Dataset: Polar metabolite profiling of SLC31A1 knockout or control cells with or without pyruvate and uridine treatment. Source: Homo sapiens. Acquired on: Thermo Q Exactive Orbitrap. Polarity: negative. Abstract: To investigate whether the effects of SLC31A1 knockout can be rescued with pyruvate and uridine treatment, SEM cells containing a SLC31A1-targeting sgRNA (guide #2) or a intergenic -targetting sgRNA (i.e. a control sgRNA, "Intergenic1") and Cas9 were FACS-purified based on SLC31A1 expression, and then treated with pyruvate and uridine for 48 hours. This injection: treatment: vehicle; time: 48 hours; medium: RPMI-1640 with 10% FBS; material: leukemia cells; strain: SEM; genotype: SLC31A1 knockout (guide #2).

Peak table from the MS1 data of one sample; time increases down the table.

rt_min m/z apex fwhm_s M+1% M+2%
9.22 96.009 2.1e5 21 - -
9.22 392.053 2.0e5 26 - -
9.22 387.067 1.9e5 8 - -
9.22 149.046 1.9e5 12 - -
9.22 682.134 1.4e5 13 - -
9.22 232.046 1.4e5 10 - -
9.22 242.176 1.4e5 4 - -
9.22 417.068 1.3e5 4 - -
9.22 125.007 1.3e5 6 - -
9.22 247.094 1.1e5 7 - -
9.22 294.055 1.1e5 4 - -
9.24 468.100 1.5e5 21 - -
9.24 139.023 4.7e5 100 - -
9.24 102.020 1.8e5 27 - -
9.24 465.091 1.1e5 3 - -
9.24 273.093 1.0e5 4 - -
9.27 112.988 1.5e6 7 - -
9.27 393.049 1.1e6 20 - -
9.27 293.052 6.5e5 22 - -
9.27 295.068 5.2e5 22 - -
9.27 235.046 4.5e5 15 - -
9.27 331.032 4.2e5 4 - -
9.27 337.042 3.9e5 24 25 -
9.27 254.991 3.0e5 9 - -
9.27 322.051 2.8e5 18 - -
9.27 345.083 2.6e5 10 - -
9.27 133.014 2.5e5 13 - -
9.27 170.010 2.5e5 16 - -
9.27 279.061 2.4e5 20 - -
9.27 262.056 1.6e5 4 - -
9.27 151.994 1.5e5 6 - -
9.27 575.108 1.5e5 4 - -
9.27 433.062 1.3e5 15 - -
9.27 521.116 1.2e5 4 - -
9.27 237.125 1.2e5 4 - -
9.27 371.063 9.8e4 4 - -
9.27 342.077 7.7e4 4 - -
9.29 306.986 1.3e6 3 - -
9.29 396.962 9.6e5 4 - -
9.29 257.982 9.5e5 3 8 20
9.29 175.002 6.9e5 9 - -
9.29 489.069 3.3e5 16 - -
9.29 273.025 3.3e5 13 - -
9.29 136.041 3.3e5 22 - -
9.29 201.982 2.8e5 7 - -
9.29 177.004 2.8e5 13 - -
9.29 319.080 2.1e5 33 - -
9.29 109.041 2.0e5 10 - -
9.29 142.015 1.8e5 9 - -
9.29 276.988 1.3e5 4 - -
9.29 271.046 1.2e5 4 - -
9.29 488.074 1.1e5 10 - -
9.29 317.052 1.1e5 4 - -
9.29 84.009 9.9e4 6 - -
9.29 428.953 9.8e4 18 - -
9.29 365.074 9.4e4 4 - -
9.29 364.060 8.5e4 13 - -
9.29 601.128 7.7e4 4 - -
9.31 571.000 2.9e5 3 30 -
9.31 319.049 1.5e5 13 - -
9.31 275.014 1.1e5 10 - -
9.32 334.077 4.2e5 73 - -
9.32 88.040 2.1e5 16 - -
9.32 535.027 1.8e5 20 - -
9.32 233.031 1.7e5 10 - -
9.32 175.315 1.5e5 9 - -
9.32 130.999 1.5e5 7 - -
9.32 114.020 1.3e5 7 - -
9.32 243.063 9.8e4 4 - -
9.32 304.040 8.1e4 4 - -
9.32 493.119 7.5e4 4 - -
9.34 515.089 9.1e4 15 - -
9.34 361.023 4.0e5 19 - -
9.34 251.041 3.9e5 22 - -
9.34 363.058 3.7e5 9 - -
9.34 259.046 2.5e5 28 - -
9.34 111.020 2.5e5 9 - -
9.34 112.004 1.7e5 6 - -
9.34 389.035 1.7e5 30 - -
9.34 294.084 1.5e5 6 - -
9.34 121.041 1.5e5 9 - -
9.34 387.068 1.3e5 27 - -
9.34 481.084 1.2e5 22 - -
9.34 327.034 1.2e5 15 - -
9.34 427.074 9.9e4 16 - -
9.34 115.040 9.8e4 12 - -
9.34 338.074 8.0e4 18 - -
9.34 293.071 8.0e4 15 - -
9.34 478.072 8.0e4 9 - -
9.34 463.080 7.3e4 21 - -
9.36 405.068 3.5e5 21 - -
9.37 218.031 8.4e5 53 - -
9.37 74.025 7.4e5 18 - -
9.37 213.982 5.0e5 42 - -
9.37 165.020 4.3e5 509 - -
9.37 141.020 2.6e5 15 - -
9.37 96.977 2.4e5 55 - -
9.37 278.999 2.2e5 24 - -
9.37 289.057 2.1e5 13 - -
9.37 497.078 1.5e5 6 - -
9.37 108.042 1.5e5 6 - -
9.37 411.079 1.3e5 7 - -
9.37 100.988 1.2e5 7 - -
9.37 433.062 1.1e5 4 - -
9.37 276.073 9.8e4 18 - -
9.37 401.074 9.3e4 3 - -
9.37 567.122 8.3e4 4 - -
9.37 372.004 7.7e4 4 - -
9.39 426.956 1.2e6 18 16 -
9.39 102.056 1.0e6 12 - -
9.39 152.060 8.6e5 12 - -
9.39 104.035 4.8e5 13 - -
9.39 347.044 3.6e5 24 - -
9.39 309.047 3.2e5 37 - -
9.39 344.062 3.1e5 8 - -
9.39 321.083 2.6e5 19 - -
9.39 147.043 2.5e5 10 - -
9.39 229.036 2.4e5 20 - -
9.39 203.020 2.2e5 21 - -
9.39 93.035 2.1e5 110 - -
9.39 193.008 2.0e5 153 - -
9.39 451.091 1.8e5 13 - -
9.39 317.033 1.5e5 22 - -
9.39 382.964 1.3e5 4 - -
9.39 273.074 1.3e5 31 - -
9.39 365.995 1.2e5 4 - -
9.39 367.090 1.2e5 49 - -
9.39 236.998 1.1e5 6 - -
9.39 409.010 1.1e5 4 - -
9.39 226.036 1.0e5 7 - -
9.39 426.098 9.5e4 12 - -
9.39 325.067 8.8e4 30 - -
9.39 230.067 8.0e4 4 - -
9.39 355.052 7.9e4 18 - -
9.39 246.034 7.6e4 9 - -
9.39 537.071 7.4e4 4 - -
9.42 174.964 1.1e6 13 - -
9.42 175.041 4.6e5 9 - -
9.42 168.028 3.6e5 10 - -
9.42 130.051 3.1e5 15 - -
9.42 377.074 2.5e5 24 - -
9.42 279.072 2.2e5 7 - -
9.42 171.030 2.1e5 57 - -
9.42 88.012 1.9e5 6 - -
9.42 116.035 1.9e5 30 - -
9.42 118.030 1.7e5 33 - -
9.42 402.105 1.0e5 4 - -
9.42 258.062 9.2e4 4 - -
9.42 284.268 8.5e4 4 - -
9.42 422.095 7.3e4 3 - -
9.44 214.049 1.1e6 10 - -
9.44 76.970 5.1e5 33 - -
9.44 265.020 2.6e5 6 - -
9.44 137.025 2.3e5 36 - -
9.44 145.999 1.9e5 12 - -
9.44 350.074 1.2e5 7 - -
9.44 375.057 1.1e5 13 - -
9.44 129.056 1.0e5 10 - -
9.44 231.015 8.9e4 6 - -
9.44 303.054 8.3e4 4 - -
9.44 403.052 7.6e4 3 - -
9.47 112.988 9.9e5 7 - -
9.47 390.082 3.0e5 9 - -
9.47 175.049 3.0e5 4 - -
9.47 201.982 2.4e5 37 - -
9.47 261.073 2.4e5 13 - -
9.47 227.961 2.1e5 25 - -
9.47 185.987 2.1e5 12 - -
9.47 114.020 1.8e5 21 - -
9.47 110.991 1.5e5 15 - -
9.47 401.016 1.5e5 9 36 -
9.47 152.035 1.3e5 7 - -
9.47 362.025 7.6e4 4 - -
9.49 534.123 6.9e5 9 23 11
9.49 205.036 4.0e5 12 - -
9.49 219.176 2.0e5 153 - -
9.49 145.051 1.3e5 24 - -
9.49 168.013 1.1e5 10 - -
9.49 505.143 9.1e4 7 - -
9.49 369.004 8.4e4 12 - -
9.49 690.175 7.8e4 7 - -
9.49 280.983 7.7e4 7 - -
9.52 175.085 6.9e5 9 - -
9.52 201.041 3.4e5 15 - -
9.52 358.092 2.3e5 9 9 5
9.52 167.035 2.0e5 4 - -
9.52 175.044 1.9e5 7 - -
9.52 329.113 1.7e5 9 - -
9.52 225.065 1.7e5 12 - -
9.52 183.030 1.7e5 10 - -
9.52 161.046 1.6e5 9 - -
9.52 118.051 1.6e5 10 - -
9.52 144.030 1.2e5 15 - -
9.52 199.171 1.1e5 7 - -
9.52 229.959 1.1e5 18 - -
9.52 457.057 9.4e4 4 - -
9.52 467.086 8.1e4 10 - -
9.52 572.102 7.6e4 6 - -
9.54 168.043 1.3e6 12 - -
9.54 550.118 8.0e5 9 16 8
9.54 122.985 4.1e5 15 - -
9.54 218.036 3.0e5 13 - -
9.54 154.028 2.9e5 15 - -
9.54 376.042 2.4e5 34 - -
9.54 197.977 2.1e5 12 - -
9.54 143.108 1.9e5 514 - -
9.54 185.969 1.8e5 10 - -
9.54 568.130 1.6e5 17 - -
9.54 228.064 1.2e5 10 - -
9.54 151.051 1.2e5 10 - -
9.54 733.188 1.2e5 7 - -
9.54 322.079 1.1e5 15 - -
9.54 689.129 7.6e4 10 - -
9.57 374.087 5.4e5 11 12 10
9.57 242.080 2.3e5 10 - -
9.57 477.070 2.1e5 26 - -
9.57 862.160 1.6e5 7 - -
9.57 95.962 1.5e5 13 - -
9.57 120.999 1.3e5 31 - -
9.57 156.996 1.3e5 19 - -
9.57 171.103 1.2e5 10 - -
9.57 226.084 1.1e5 5 - -
9.57 107.999 1.1e5 7 - -
9.57 280.036 1.0e5 9 - -
9.57 297.083 1.0e5 10 - -
9.58 686.126 5.9e5 10 27 14
9.58 320.035 1.2e5 16 - -
9.58 503.133 9.7e4 13 - -
9.59 137.041 7.1e5 12 - -
9.59 132.030 6.0e5 12 - -
9.59 72.993 3.6e5 19 - -
9.59 393.068 3.3e5 16 - -
9.59 76.012 2.7e5 13 - -
9.59 200.998 2.4e5 39 - -
9.59 154.004 2.2e5 16 - -
9.59 283.067 1.8e5 12 - -
9.59 149.046 1.6e5 30 - -
9.59 86.025 1.4e5 16 - -
9.59 171.139 1.3e5 9 - -
9.59 247.094 1.3e5 15 - -
9.59 246.063 1.2e5 7 - -
9.59 525.037 1.2e5 16 14 -
9.59 155.035 1.1e5 18 - -
9.59 166.055 1.1e5 9 - -
9.59 179.046 1.0e5 10 - -
9.59 312.086 9.1e4 12 - -
9.59 412.065 7.8e4 6 - -
9.59 74.992 7.6e4 6 - -
9.61 307.065 8.0e5 12 - -
9.61 566.115 2.4e5 22 - -
9.61 319.031 1.2e6 14 - -
9.61 251.024 3.8e5 15 - -
9.61 153.991 2.4e5 24 - -
9.61 152.012 2.3e5 13 - -
9.61 189.041 2.0e5 33 - -
9.61 300.050 1.4e5 12 - -
9.61 156.001 1.3e5 28 - -
9.61 146.025 1.3e5 9 - -
9.61 115.076 1.2e5 56 - -
9.61 129.031 1.2e5 9 - -
9.61 154.996 1.2e5 9 - -
9.61 153.946 1.1e5 19 - -
9.61 184.038 1.1e5 6 - -
9.61 193.062 9.8e4 7 - -
9.61 286.051 7.4e4 9 - -
9.64 267.072 6.4e5 19 14 -
9.64 386.066 5.5e5 21 - -
9.64 431.077 5.0e5 19 26 49
9.64 475.067 4.0e5 17 28 -
9.64 331.049 2.2e5 12 - -
9.64 197.977 2.1e5 6 - -
9.64 154.002 1.9e5 15 - -
9.64 207.051 1.7e5 34 - -
9.64 197.057 1.2e5 9 - -
9.64 439.111 9.6e4 16 - -
9.64 308.069 8.9e4 13 - -
9.64 154.006 8.8e4 6 - -
9.64 394.052 7.6e4 7 - -
9.66 291.084 4.3e5 13 - -
9.66 191.010 2.0e5 16 - -
9.66 487.095 1.6e5 17 - -
9.66 151.994 1.4e5 16 - -
9.66 124.040 9.2e4 13 - -
9.66 676.077 7.8e4 10 - -
9.66 375.057 7.7e4 10 - -
9.69 249.062 5.7e5 18 - -
9.69 197.996 1.7e5 18 - -
9.69 546.100 1.6e5 9 24 12
9.69 469.085 1.4e5 12 - -
9.69 286.920 1.2e5 18 - -
9.69 114.056 7.7e4 7 - -
9.69 334.126 7.5e4 7 - -
9.71 395.085 2.7e5 18 - -
9.71 274.057 2.5e5 23 - -
9.71 343.020 2.3e5 7 - -
9.71 354.074 1.2e5 7 - -
9.71 413.066 8.6e4 16 30 -
9.71 275.041 1.4e6 27 - -
9.71 193.036 1.4e6 13 - -
9.71 257.982 7.9e5 3 - -
9.71 359.063 3.4e5 19 16 -
9.71 178.992 3.0e5 79 - -
9.71 495.080 2.8e5 15 - -
9.71 221.030 2.7e5 11 - -
9.71 353.054 2.5e5 3 - -
9.71 675.074 2.4e5 10 - -
9.71 129.014 2.3e5 10 - -
9.71 353.073 2.1e5 10 - -
9.71 229.977 1.9e5 8 - -
9.71 511.075 1.8e5 9 - -
9.71 138.986 1.8e5 7 - -
9.71 125.002 1.5e5 19 - -
9.71 213.002 1.5e5 13 - -
9.71 362.042 1.5e5 3 - -
9.71 248.078 1.3e5 12 - -
9.71 190.950 1.3e5 13 - -
9.71 259.985 1.2e5 4 - -
9.71 405.086 1.2e5 12 - -
9.71 125.995 1.1e5 10 - -
9.71 199.171 1.1e5 7 - -
9.71 377.054 1.0e5 7 - -
9.71 227.202 1.0e5 24 - -
9.71 382.081 9.6e4 6 - -
9.71 465.069 8.9e4 7 - -
9.71 230.067 8.8e4 7 - -
9.71 483.079 8.7e4 10 - -
9.71 276.988 8.6e4 4 - -
9.71 321.001 7.8e4 3 - -
9.71 279.036 7.8e4 12 - -
9.71 292.087 7.5e4 7 - -
9.73 529.085 1.5e5 18 - -
9.73 300.036 8.9e4 7 - -
9.74 381.045 1.4e6 13 15 -
9.74 219.051 6.5e5 15 - -
9.74 127.999 4.5e5 30 - -
9.74 191.011 3.4e5 16 - -
9.74 584.125 2.9e5 18 - -
9.74 337.078 2.3e5 13 - -
9.74 191.090 1.3e5 12 - -
9.74 602.136 1.2e5 17 - -
9.74 257.030 1.2e5 6 - -
9.74 128.980 9.2e4 7 - -
9.74 429.090 9.1e4 9 - -
9.74 154.048 8.6e4 56 - -
9.74 290.100 8.3e4 15 - -
9.74 427.109 7.8e4 9 - -
9.76 229.012 2.2e5 12 - -
9.76 78.959 6.8e5 16 - -
9.76 189.052 3.3e5 43 - -
9.76 166.044 3.3e5 18 - -
9.76 147.036 3.1e5 6 - -
9.76 197.996 1.9e5 9 - -
9.76 598.037 1.7e5 12 - -
9.76 329.052 1.4e5 16 - -
9.76 513.091 9.8e4 21 - -
9.76 423.116 9.2e4 31 - -
9.76 343.030 8.6e4 21 - -
9.76 492.076 7.7e4 4 - -
9.76 411.079 7.5e4 9 - -
9.79 71.014 1.2e6 13 - -
9.79 119.035 8.4e5 25 - -
9.79 290.968 3.2e5 14 - -
9.79 100.012 2.5e5 25 - -
9.81 346.057 1.2e6 15 - -
9.81 210.034 1.1e6 18 - -
9.81 112.988 7.3e5 6 - -
9.81 466.003 2.3e5 14 32 -
9.81 146.982 2.0e5 7 - -
9.81 276.045 1.5e5 22 - -
9.81 128.981 1.3e5 7 - -
9.81 481.039 1.3e5 12 - -
9.81 129.030 1.1e5 13 - -
9.81 146.025 1.0e5 10 - -
9.81 585.130 9.6e4 15 - -
9.81 177.997 8.0e4 10 - -
9.84 402.062 1.3e6 14 - -
9.84 134.047 7.6e5 19 - -
9.84 73.029 5.5e5 19 - -
9.84 447.992 4.1e5 11 24 17
9.84 166.015 2.1e5 105 - -
9.84 208.047 2.0e5 21 - -
9.84 165.060 1.9e5 21 - -
9.84 190.950 1.6e5 13 - -
9.84 94.030 1.4e5 19 - -
9.84 249.026 1.3e5 5 - -
9.84 158.925 1.3e5 10 - -
9.84 152.036 1.2e5 25 - -
9.84 199.025 1.1e5 6 - -
9.84 355.053 1.0e5 9 - -
9.84 609.088 1.0e5 12 - -
9.84 444.017 1.0e5 9 29 -
9.84 171.139 9.3e4 6 - -
9.84 277.144 8.8e4 37 - -
9.84 345.084 8.7e4 13 - -
9.84 567.119 8.7e4 30 - -
9.84 350.976 8.6e4 4 - -
9.84 115.040 7.8e4 6 - -
9.84 515.090 7.6e4 4 - -
9.84 250.065 7.6e4 9 - -
9.86 640.031 1.8e5 9 25 -
